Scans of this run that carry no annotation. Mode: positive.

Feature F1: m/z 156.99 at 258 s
strong (>30%): 106.9923 115.9643 125.0027
medium (5-30%): 74.9381 78.9975 92.9485 97.0080 133.9746
weak (<5%): 126.9555

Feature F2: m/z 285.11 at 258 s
strong (>30%): 181.0494 240.2320
medium (5-30%): 131.0492 182.0528 285.1117
weak (<5%): 241.2355

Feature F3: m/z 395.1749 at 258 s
strong (>30%): 98.0968 311.1167
medium (5-30%): 182.1538
weak (<5%): 312.1191

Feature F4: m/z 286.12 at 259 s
strong (>30%): 181.0492
medium (5-30%): 131.0490 182.0526 240.2317

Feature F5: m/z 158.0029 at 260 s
strong (>30%): 106.9922 125.0025
medium (5-30%): 55.9351 74.9380 78.9975 97.0079 115.9642 117.9596 128.9507 135.9453 146.9612
weak (<5%): 72.9376 76.9334 90.9480 102.0916 107.9506 133.9745 153.9558

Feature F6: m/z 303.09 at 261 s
strong (>30%): 271.0597 288.0623 303.0858
medium (5-30%): 241.2353 243.0648
weak (<5%): 215.0710 244.0683 257.0806 272.0631 289.0679

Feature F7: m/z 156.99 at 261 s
strong (>30%): 97.0079 106.9921 115.9642 125.0025
medium (5-30%): 74.9380 78.9975 92.9484 133.9745
weak (<5%): 126.9555

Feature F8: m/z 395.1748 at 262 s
strong (>30%): 98.0967 311.1169
medium (5-30%): 182.1539 312.1204
weak (<5%): 99.1000 294.0891

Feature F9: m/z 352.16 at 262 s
strong (>30%): 352.1602
medium (5-30%): 67.0546 79.0215 93.0701 102.0998 109.1014 133.1008 204.0755 273.9243

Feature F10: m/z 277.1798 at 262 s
strong (>30%): 235.1690
medium (5-30%): 57.0705 179.1064 236.1725 277.1794

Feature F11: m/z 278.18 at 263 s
strong (>30%): 235.1688 236.1722
medium (5-30%): 57.0705 149.0231 179.1062 278.1826
weak (<5%): 61.0113 93.0702 95.0856

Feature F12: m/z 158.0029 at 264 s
strong (>30%): 106.9921 125.0025
medium (5-30%): 55.9351 74.9380 78.9975 97.0079 115.9642 117.9595 128.9507 135.9452 146.9611
weak (<5%): 72.9377 76.9335 90.9480 102.0915 107.9506 153.9557

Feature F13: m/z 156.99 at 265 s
strong (>30%): 97.0080 106.9922 115.9643 125.0026
medium (5-30%): 74.9381 78.9975 92.9485 133.9747
weak (<5%): 126.9555

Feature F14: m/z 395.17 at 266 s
strong (>30%): 98.0968 311.1169
medium (5-30%): 182.1538 312.1191
weak (<5%): 99.1001 395.1742

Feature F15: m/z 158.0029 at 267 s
strong (>30%): 106.9922 125.0025
medium (5-30%): 55.9351 74.9380 78.9975 97.0079 115.9642 117.9596 128.9507 135.9453 146.9611
weak (<5%): 76.9334 90.9481 102.0916 133.9745

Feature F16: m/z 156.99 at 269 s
strong (>30%): 97.0079 106.9921 115.9641 125.0025
medium (5-30%): 74.9380 78.9974 92.9484 133.9745
weak (<5%): 126.9555

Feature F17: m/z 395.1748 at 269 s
strong (>30%): 98.0967 311.1166
medium (5-30%): 182.1534
weak (<5%): 312.1189

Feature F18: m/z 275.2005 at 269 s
strong (>30%): 93.0701 105.0699 119.0856 133.1011 145.1011 147.1167 159.1168 161.1323 275.1997
medium (5-30%): 55.0549 57.0705 59.0724 67.0547 69.0704 81.0703 83.0859 91.0546 95.0857 97.0653 107.0856 109.1013 121.1012 131.0859 148.1197 149.0961 157.1013 158.1038 161.8578 185.1326 187.1113 191.8202 219.1370 224.9270 257.1901

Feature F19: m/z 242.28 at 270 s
strong (>30%): 57.0705 71.0860 242.2838
medium (5-30%): 130.1587 181.9969 208.8833 236.8781
weak (<5%): 84.9599 113.9639 190.8724 218.8677 231.8985

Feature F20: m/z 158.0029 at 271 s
strong (>30%): 106.9922 125.0026
medium (5-30%): 55.9351 74.9381 78.9975 97.0079 115.9642 117.9596 128.9508 135.9453 146.9612
weak (<5%): 76.9335 90.9481 102.0916 107.9506 133.9746

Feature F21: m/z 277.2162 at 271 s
strong (>30%): 67.0548 79.0547 81.0704 93.0703 95.0859 107.0858 121.1013 135.1168 149.1324
medium (5-30%): 55.0549 57.0341 69.0704 71.0497 83.0860 91.0546 97.1015 105.0701 109.0650 109.1013 111.0805 119.0857 123.0805 123.1171 125.0962 131.0856 133.1012 145.1013 147.1168 159.1168 161.1324 163.1478 173.1324 187.1481 235.1689 259.2049 277.2160

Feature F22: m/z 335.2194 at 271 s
strong (>30%): 335.2191
medium (5-30%): 265.1646
weak (<5%): 60.0450 247.1539 310.6888

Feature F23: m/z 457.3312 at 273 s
strong (>30%): 81.0703 95.0858 109.1013 123.1168 137.1325
medium (5-30%): 57.0705 67.0547 69.0703 83.0859 121.1013 135.1165 213.1273 215.1424
weak (<5%): 55.0547 93.0702 107.0855 145.1011 159.1172 171.1161 183.1167 185.1326 199.1479 243.1744

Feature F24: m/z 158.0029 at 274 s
strong (>30%): 106.9921 125.0025
medium (5-30%): 55.9351 74.9380 78.9974 97.0079 115.9641 117.9595 128.9507 135.9452 146.9610
weak (<5%): 76.9334 90.9480 102.0915 153.9555

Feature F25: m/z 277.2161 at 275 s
strong (>30%): 67.0548 69.0704 79.0548 81.0702 93.0702 95.0858 107.0857 121.1012 135.1166 149.1318 277.2154
medium (5-30%): 55.0184 55.0548 57.0704 61.0112 71.0495 83.0860 91.0545 97.1012 105.0701 109.0650 109.1012 111.0804 119.0856 131.0857 133.1011 137.0959 145.1012 147.1167 149.0964 159.1170 161.1329 163.1480 173.1326 235.1694 259.2048

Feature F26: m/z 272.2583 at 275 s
strong (>30%): 58.0657 104.0709 272.2579
medium (5-30%): 57.0704 71.0859 100.0761
weak (<5%): 56.8888 85.1013 85.9922 153.0842 218.8684

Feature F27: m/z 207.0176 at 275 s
strong (>30%): 115.9642 184.9691
medium (5-30%): 133.9746 174.9844
weak (<5%): 95.0860 121.1012

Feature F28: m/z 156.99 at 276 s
strong (>30%): 74.9380 97.0079 106.9921 115.9642 125.0025
medium (5-30%): 78.9975 92.9484 133.9745

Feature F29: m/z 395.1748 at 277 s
strong (>30%): 98.0967 311.1165
medium (5-30%): 182.1539
weak (<5%): 99.0998 312.1201

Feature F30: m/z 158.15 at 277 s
strong (>30%): 97.0079 106.9921 125.0025
medium (5-30%): 55.9350 76.9334 78.9975 117.9595 128.9507 135.9452 146.9612 158.1537
weak (<5%): 72.9376 88.9688 90.9479 102.0916 107.9506 153.9556

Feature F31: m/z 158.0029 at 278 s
strong (>30%): 106.9921 125.0025
medium (5-30%): 55.9350 74.9380 78.9974 97.0078 115.9641 117.9595 128.9506 135.9452 146.9610
weak (<5%): 76.9334 90.9479 102.0915 133.9745 153.9555

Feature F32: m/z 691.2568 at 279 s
strong (>30%): 691.2556
weak (<5%): 81.0705 112.1523 122.9294 318.2032

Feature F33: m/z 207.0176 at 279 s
strong (>30%): 115.9642 184.9691
medium (5-30%): 133.9745 174.9851
weak (<5%): 107.0857

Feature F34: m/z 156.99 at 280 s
strong (>30%): 97.0079 106.9921 115.9641 125.0025
medium (5-30%): 74.9380 78.9974 92.9484 133.9745

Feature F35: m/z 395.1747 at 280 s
strong (>30%): 98.0967 311.1167
medium (5-30%): 182.1534
weak (<5%): 99.0999 312.1193

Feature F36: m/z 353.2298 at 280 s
strong (>30%): 63.9767 353.2297
medium (5-30%): 81.0706 95.0853 293.1939 337.0289

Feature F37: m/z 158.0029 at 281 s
strong (>30%): 106.9921 125.0025
medium (5-30%): 55.9350 74.9380 78.9974 97.0079 115.9641 117.9595 128.9507 135.9452
weak (<5%): 76.9334 102.0916 133.9743 146.9611

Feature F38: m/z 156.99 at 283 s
strong (>30%): 74.9380 106.9921 115.9642 125.0025
medium (5-30%): 78.9975 92.9484 97.0079 133.9745

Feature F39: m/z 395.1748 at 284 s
strong (>30%): 98.0967 311.1167
medium (5-30%): 182.1539
weak (<5%): 99.1002 312.1186

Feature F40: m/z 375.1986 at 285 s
strong (>30%): 358.1956 375.1986
medium (5-30%): 57.0706 155.0157 211.0785 319.1360 343.1701 359.1980
weak (<5%): 302.1340

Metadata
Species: Euphorbiaceae
Instrument: Q-Exactive Plus
Preparation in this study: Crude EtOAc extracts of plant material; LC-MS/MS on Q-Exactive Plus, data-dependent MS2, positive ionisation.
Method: Q-Exactive Plus, ddMS2, positive mode
Extract: ethyl acetate
Setting: New Caledonia
Material: plant crude extract
Data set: New Caledonian Euphorbiaceae part2
